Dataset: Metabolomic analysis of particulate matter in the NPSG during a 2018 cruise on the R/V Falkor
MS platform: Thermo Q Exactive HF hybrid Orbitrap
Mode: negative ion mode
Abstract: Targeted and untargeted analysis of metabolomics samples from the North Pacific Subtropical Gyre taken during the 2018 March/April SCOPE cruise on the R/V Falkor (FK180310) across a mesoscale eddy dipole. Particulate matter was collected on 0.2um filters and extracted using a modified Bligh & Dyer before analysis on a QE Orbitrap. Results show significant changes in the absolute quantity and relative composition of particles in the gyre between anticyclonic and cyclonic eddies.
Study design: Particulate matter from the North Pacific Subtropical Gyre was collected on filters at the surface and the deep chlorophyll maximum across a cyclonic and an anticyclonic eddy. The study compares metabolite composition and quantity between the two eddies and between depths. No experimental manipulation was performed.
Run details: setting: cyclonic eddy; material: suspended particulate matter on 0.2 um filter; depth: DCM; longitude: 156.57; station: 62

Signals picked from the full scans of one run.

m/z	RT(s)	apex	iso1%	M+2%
60.869	10	6.6e5	-	-
303.902	10	6.0e5	-	-
336.889	10	5.3e5	-	-
129.054	10	3.9e5	-	-
117.018	10	3.7e5	-	-
389.872	10	3.6e5	-	-
418.866	10	3.2e5	-	-
515.831	10	2.2e5	-	-
111.044	10	1.7e5	-	-
312.902	11	4.7e5	-	-
352.894	11	2.8e5	-	-
378.874	11	2.5e5	-	-
71.013	11	1.7e5	-	-
61.017	12	4.0e5	-	-
115.003	12	2.4e5	-	-
125.899	12	1.7e5	-	-
112.984	12	1.6e5	-	-
85.028	13	4.7e5	-	-
246.930	14	6.5e5	-	-
110.035	14	2.4e5	-	-
227.382	15	3.2e5	-	-
72.008	15	2.7e5	-	-
286.923	15	2.6e5	-	-
163.062	16	3.6e5	-	-
66.009	16	3.6e5	-	-
98.024	16	3.4e5	-	-
307.140	16	1.4e5	-	-
222.915	18	2.2e5	-	-
158.007	18	2.0e5	-	-
293.176	18	2.0e5	-	-
117.055	18	1.3e5	-	-
99.019	20	2.4e5	-	-
96.008	20	1.8e5	-	-
89.023	20	1.6e5	-	-
73.028	20	5.1e5	-	-
185.975	20	1.9e5	-	-
215.165	20	1.5e5	-	-
305.125	20	1.5e5	-	-
131.035	21	4.7e5	-	-
65.997	21	4.2e5	-	-
123.055	21	4.2e5	-	-
136.051	21	4.2e5	-	-
118.040	21	3.9e5	-	-
107.024	21	3.6e5	-	-
133.051	21	2.7e5	-	-
124.051	21	2.6e5	-	-
114.019	21	2.5e5	-	-
100.039	21	2.4e5	-	-
95.024	21	2.3e5	-	-
162.067	21	1.8e5	-	-
60.869	22	5.0e5	-	-
60.974	22	1.5e5	-	-
336.328	23	1.7e5	-	-
213.073	24	1.1e5	-	-
134.972	25	1.3e5	-	-
227.092	25	1.1e5	-	-
197.081	25	8.2e4	-	-
194.905	26	6.3e5	-	-
257.939	26	4.4e5	-	-
128.034	26	2.1e5	-	-
99.925	26	1.4e5	-	-
189.077	27	2.2e5	-	-
227.377	28	2.4e5	-	-
103.039	28	1.5e5	-	-
301.130	28	1.3e5	-	-
158.934	28	1.2e5	-	-
331.177	28	1.0e5	-	-
61.017	29	4.7e5	-	-
61.002	29	3.8e5	-	-
61.036	29	2.3e5	-	-
187.061	31	2.0e5	-	-
125.035	31	1.3e5	-	-
168.004	31	1.3e5	-	-
120.056	32	6.5e5	-	-
105.045	32	6.2e5	-	-
171.067	32	6.0e5	-	-
121.051	32	5.4e5	-	-
131.035	32	5.3e5	-	-
157.051	32	5.2e5	-	-
134.035	32	4.9e5	-	-
186.078	32	3.6e5	-	-
60.957	32	2.7e5	-	-
173.082	32	2.3e5	-	-
60.974	32	1.6e5	-	-
191.092	32	1.3e5	-	-
96.969	32	1.3e5	-	-
125.060	32	1.1e5	-	-
153.091	32	9.0e4	-	-
97.040	33	1.4e5	-	-
227.372	33	2.2e5	-	-
250.920	33	1.7e5	-	-
61.009	34	2.0e5	-	-
213.073	34	1.5e5	-	-
119.034	35	1.6e5	-	-
261.135	35	1.2e5	-	-
169.086	35	1.2e5	-	-
114.935	36	5.7e5	-	-
263.114	36	1.3e5	-	-
115.003	36	1.1e5	-	-
283.906	36	1.1e5	-	-
127.075	37	1.2e5	-	-
235.082	37	1.2e5	-	-
227.370	38	2.4e5	-	-
287.114	38	1.5e5	-	-
227.201	39	1.8e5	-	-
331.140	39	1.4e5	-	-
325.185	39	1.4e5	-	-
158.007	39	1.2e5	-	-
65.013	40	6.2e5	-	-
118.040	40	2.9e5	-	-
133.051	40	2.1e5	-	-
75.993	40	1.5e5	-	-
285.135	40	1.3e5	-	-
389.182	40	1.3e5	-	-
409.867	40	1.2e5	-	-
189.113	40	1.1e5	-	-
60.869	41	6.1e5	-	-
329.161	41	1.4e5	-	-
260.122	41	1.2e5	-	-
378.874	43	1.1e5	-	-
165.019	44	1.6e5	-	-
205.108	44	1.1e5	-	-
61.036	45	3.1e5	-	-
229.935	45	1.3e5	-	-
114.935	46	5.2e5	-	-
60.974	46	2.0e5	-	-
200.173	46	1.5e5	-	-
217.072	46	1.4e5	-	-
205.160	46	1.1e5	-	-
161.046	46	9.6e4	-	-
60.869	46	6.7e5	-	-
61.017	46	3.2e5	-	-
202.952	46	1.2e5	-	-
110.035	47	2.8e5	-	-
336.889	47	2.0e5	-	-
278.133	47	1.7e5	-	-
61.027	48	2.9e5	-	-
373.187	48	1.7e5	-	-
123.044	48	9.8e4	-	-
65.013	49	5.4e5	-	-
82.029	49	5.2e5	-	-
131.035	49	4.0e5	-	-
92.024	49	4.0e5	-	-
60.947	49	3.7e5	-	-
150.066	49	3.3e5	-	-
124.051	49	2.3e5	-	-
111.044	49	1.7e5	-	-
405.213	50	9.7e4	-	-
96.969	51	1.1e5	-	-
259.936	52	1.0e5	-	-
389.183	52	1.0e5	-	-
199.133	54	1.5e5	-	-
61.010	55	1.6e5	-	-
277.166	55	1.5e5	-	-
389.871	55	1.4e5	-	-
129.055	57	5.8e5	-	-
156.942	58	2.0e5	-	-
245.139	58	1.8e5	-	-
349.187	58	1.1e5	-	-
120.056	59	6.2e5	-	-
130.040	59	5.1e5	-	-
105.045	59	4.9e5	-	-
121.051	59	4.3e5	-	-
118.040	59	3.4e5	-	-
249.970	59	3.1e5	-	-
162.066	59	2.3e5	-	-
200.173	59	1.4e5	-	-
227.362	60	2.3e5	-	-
260.122	60	8.8e4	-	-
217.072	60	1.4e5	-	-
136.076	61	2.6e5	-	-
114.935	62	6.6e5	-	-
125.899	62	1.0e5	-	-
147.066	63	2.5e5	-	-
186.078	63	2.2e5	-	-
118.941	63	9.4e4	-	-
89.023	64	1.6e5	-	-
347.886	64	1.2e5	-	-
111.055	65	2.4e5	-	-
83.049	65	1.7e5	-	-
191.092	65	1.6e5	-	-
71.013	65	1.3e5	-	-
127.075	65	1.3e5	-	-
60.974	66	2.0e5	-	-
363.166	66	1.7e5	-	-
345.156	66	1.5e5	-	-
301.129	66	1.3e5	-	-
166.050	66	1.0e5	-	-
117.055	67	1.3e5	-	-
367.882	67	1.1e5	-	-
150.055	67	1.1e5	-	-
114.935	68	5.9e5	-	-
239.140	68	9.3e4	-	-
96.976	71	3.4e5	-	-
61.004	71	2.0e5	-	-
319.140	71	1.2e5	-	-
285.135	72	1.1e5	-	-
204.913	72	1.1e5	-	-
231.124	72	1.0e5	-	-
96.969	72	1.0e5	-	-
329.161	73	1.2e5	-	-
206.949	73	1.2e5	-	-
61.027	74	2.8e5	-	-
431.229	74	1.1e5	-	-
100.039	75	1.6e5	-	-
114.935	76	5.8e5	-	-
61.027	76	2.7e5	-	-
198.078	76	1.4e5	-	-
373.187	77	1.9e5	-	-
117.928	77	1.1e5	-	-
347.171	79	2.9e5	-	-
227.353	79	1.9e5	-	-
336.328	79	1.6e5	-	-
293.124	79	1.3e5	-	-
257.939	80	3.5e5	-	-
111.055	80	2.3e5	-	-
124.998	80	1.8e5	-	-
189.113	80	1.5e5	-	-
111.019	80	1.3e5	-	-
74.024	80	1.0e5	-	-
378.873	80	9.5e4	-	-
120.056	81	3.6e5	-	-
65.997	81	3.0e5	-	-
114.019	81	1.9e5	-	-
205.159	81	1.3e5	-	-
148.051	82	3.1e5	-	-
122.035	82	2.1e5	-	-
99.019	82	1.9e5	-	-
124.051	82	1.6e5	-	-
162.067	82	1.5e5	-	-
108.056	82	1.1e5	-	-
144.056	82	8.5e4	-	-
114.935	83	5.1e5	-	-
227.356	83	2.1e5	-	-
60.979	83	1.5e5	-	-
60.869	85	6.6e5	-	-
82.040	85	6.3e5	-	-
92.024	85	5.2e5	-	-
66.009	85	3.6e5	-	-
133.051	85	2.6e5	-	-
138.066	85	2.3e5	-	-
110.035	85	2.3e5	-	-
157.015	85	2.1e5	-	-
108.019	85	1.8e5	-	-
125.035	85	1.6e5	-	-
225.113	85	1.3e5	-	-
93.008	85	9.3e4	-	-
389.183	87	1.3e5	-	-
405.213	87	9.8e4	-	-
63.999	88	1.8e5	-	-
418.866	88	1.2e5	-	-
290.133	89	1.4e5	-	-
249.098	89	1.1e5	-	-
336.889	89	9.8e4	-	-
60.974	89	2.0e5	-	-
61.009	89	1.7e5	-	-
169.086	89	1.4e5	-	-
239.140	89	1.3e5	-	-
287.150	89	1.2e5	-	-
352.895	89	1.2e5	-	-
235.082	91	1.2e5	-	-
61.002	92	4.3e5	-	-
236.096	92	4.1e5	-	-
225.113	92	1.0e5	-	-
403.198	92	8.8e4	-	-
114.935	93	5.7e5	-	-
60.869	93	5.1e5	-	-
293.176	93	3.2e5	-	-
359.268	93	1.9e5	-	-
60.016	93	1.5e5	-	-
319.140	93	1.2e5	-	-
96.056	93	1.1e5	-	-
359.171	93	8.7e4	-	-
144.964	94	1.5e5	-	-
127.075	94	9.2e4	-	-
60.957	95	3.9e5	-	-
134.035	95	3.4e5	-	-
243.160	95	1.3e5	-	-
166.050	95	1.3e5	-	-
125.899	95	1.0e5	-	-
96.984	95	1.0e5	-	-
111.019	95	8.8e4	-	-
122.060	95	8.1e4	-	-
91.029	96	6.0e5	-	-
114.935	96	4.7e5	-	-
82.029	96	4.0e5	-	-
65.013	96	3.8e5	-	-
68.013	96	3.6e5	-	-
123.055	96	3.0e5	-	-
185.154	96	2.7e5	-	-
107.043	96	2.5e5	-	-
471.943	96	2.2e5	-	-
96.008	96	1.9e5	-	-
74.024	96	1.5e5	-	-
114.019	96	1.5e5	-	-
231.124	96	1.3e5	-	-
137.035	96	1.2e5	-	-
169.050	96	1.1e5	-	-
354.234	97	1.8e5	-	-
213.073	97	1.6e5	-	-
213.113	97	9.3e4	-	-
357.256	98	1.9e5	-	-
60.869	99	5.7e5	-	-
374.257	99	2.5e5	-	-
194.043	99	1.9e5	-	-
253.145	99	1.3e5	-	-
247.082	99	1.1e5	-	-
172.138	100	3.2e5	-	-
209.094	100	2.9e5	-	-
375.262	100	1.3e5	-	-
299.114	100	1.1e5	-	-
378.874	100	9.3e4	-	-
358.262	101	3.1e5	-	-
173.118	101	1.5e5	-	-
117.928	101	1.3e5	-	-
239.140	101	1.3e5	-	-
373.250	102	2.8e5	-	-
60.974	102	2.2e5	-	-
227.353	102	1.9e5	-	-
355.240	102	1.3e5	-	-
167.071	102	1.2e5	-	-
269.140	102	1.0e5	-	-
449.240	103	1.2e5	-	-
227.129	104	2.1e5	-	-
377.279	104	2.0e5	-	-
125.899	104	1.2e5	-	-
359.172	104	1.1e5	-	-
215.165	104	2.5e5	-	-
361.284	104	1.8e5	-	-
236.096	104	1.5e5	-	-
336.328	104	1.5e5	-	-
405.213	104	1.4e5	-	-
319.140	104	1.2e5	-	-
241.144	104	1.1e5	-	-
277.166	104	1.1e5	-	-
261.098	104	1.1e5	-	-
114.935	105	5.6e5	-	-
95.979	105	4.5e5	-	-
129.018	105	3.3e5	-	-
299.150	105	1.7e5	-	-
60.016	105	1.6e5	-	-
200.173	105	1.3e5	-	-
131.035	106	4.1e5	-	-
130.040	106	4.1e5	-	-
171.067	106	3.7e5	-	-
61.003	106	2.5e5	-	-
263.114	106	1.7e5	-	-
349.187	106	1.5e5	-	-
235.082	106	1.4e5	-	-
118.040	107	3.0e5	-	-
99.019	107	1.4e5	-	-
71.013	107	1.2e5	-	-
191.092	107	1.1e5	-	-
61.027	108	2.9e5	-	-
138.066	108	1.5e5	-	-
242.176	109	6.1e5	-	-
185.118	109	2.2e5	-	-
60.975	109	1.3e5	-	-
61.010	110	2.0e5	-	-
325.185	110	1.3e5	-	-
125.035	110	1.0e5	-	-
268.924	110	1.0e5	-	-
255.124	110	9.4e4	-	-
199.134	111	1.6e5	-	-
129.091	112	5.3e5	-	-
189.113	112	1.5e5	-	-
403.197	112	1.0e5	-	-
193.071	112	8.5e4	-	-
119.034	113	1.9e5	-	-
260.122	113	1.2e5	-	-
383.096	114	2.0e5	-	-
207.012	115	5.0e5	-	-
259.155	115	1.3e5	-	-
393.213	115	1.2e5	-	-
167.071	115	1.1e5	-	-
82.029	116	4.3e5	-	-
65.997	116	3.2e5	-	-
228.160	116	1.7e5	-	-
160.911	116	1.4e5	-	-
95.024	116	1.3e5	-	-
178.843	117	1.5e5	-	-
171.102	118	6.6e5	-	-
60.869	118	6.0e5	-	-
176.843	118	2.5e5	-	-
158.911	118	1.7e5	-	-
293.125	118	1.5e5	-	-
180.840	118	1.4e5	-	-
241.108	118	2.8e5	-	-
227.347	118	2.2e5	-	-
315.145	118	1.9e5	-	-
245.139	118	1.8e5	-	-
393.273	118	1.4e5	-	-
278.133	119	2.2e5	-	-
319.140	119	1.9e5	-	-
285.135	119	1.3e5	-	-
449.240	119	1.2e5	-	-
155.107	119	1.1e5	-	-
169.050	119	1.0e5	-	-
87.008	120	6.4e5	-	-
183.102	120	2.2e5	-	-
